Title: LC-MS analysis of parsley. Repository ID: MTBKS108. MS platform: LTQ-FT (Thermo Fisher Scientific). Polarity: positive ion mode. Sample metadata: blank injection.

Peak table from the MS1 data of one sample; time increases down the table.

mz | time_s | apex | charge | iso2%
359.2612 | 4903 | 7.2e3 | - | -
581.6115 | 4903 | 5.1e3 | - | -
409.3424 | 4907 | 7.4e3 | 1 | -
480.4347 | 4907 | 4.3e3 | - | -
552.5240 | 4909 | 4.6e3 | - | -
649.9874 | 4911 | 4.8e3 | - | -
552.5097 | 4914 | 4.8e3 | - | -
1381.2134 | 4916 | 5.6e3 | - | -
253.0859 | 4918 | 6.3e3 | - | -
392.2875 | 4918 | 4.4e3 | - | -
526.2106 | 4920 | 8.8e3 | - | -
650.0217 | 4920 | 8.6e3 | - | -
480.4562 | 4920 | 6.7e3 | - | -
690.6461 | 4920 | 5.2e3 | - | -
362.2173 | 4920 | 4.7e3 | - | -
552.5180 | 4920 | 4.5e3 | - | -
442.0177 | 4920 | 4.4e3 | - | -
613.9134 | 4922 | 6.7e3 | - | -
329.2870 | 4925 | 5.3e3 | - | -
400.3785 | 4925 | 5.2e3 | - | -
526.1927 | 4927 | 6.5e3 | - | -
328.2746 | 4929 | 4.5e3 | - | -
581.5873 | 4936 | 8.5e3 | - | -
650.0061 | 4936 | 7.4e3 | - | -
690.6301 | 4936 | 5.0e3 | - | -
850.0036 | 4936 | 4.5e3 | - | -
552.5009 | 4936 | 4.4e3 | - | -
526.2151 | 4940 | 6.0e3 | - | -
409.3425 | 4947 | 6.7e3 | - | -
581.6098 | 4947 | 6.2e3 | - | -
526.2212 | 4947 | 5.8e3 | - | -
480.4611 | 4947 | 5.0e3 | - | -
613.9176 | 4947 | 4.5e3 | - | -
581.6003 | 4949 | 9.8e3 | - | -
324.2070 | 4949 | 8.7e3 | - | -
360.3624 | 4949 | 6.2e3 | - | -
1381.2470 | 4949 | 5.6e3 | - | -
381.2432 | 4949 | 4.7e3 | - | -
736.6873 | 4951 | 6.3e3 | - | -
480.4545 | 4951 | 6.0e3 | - | -
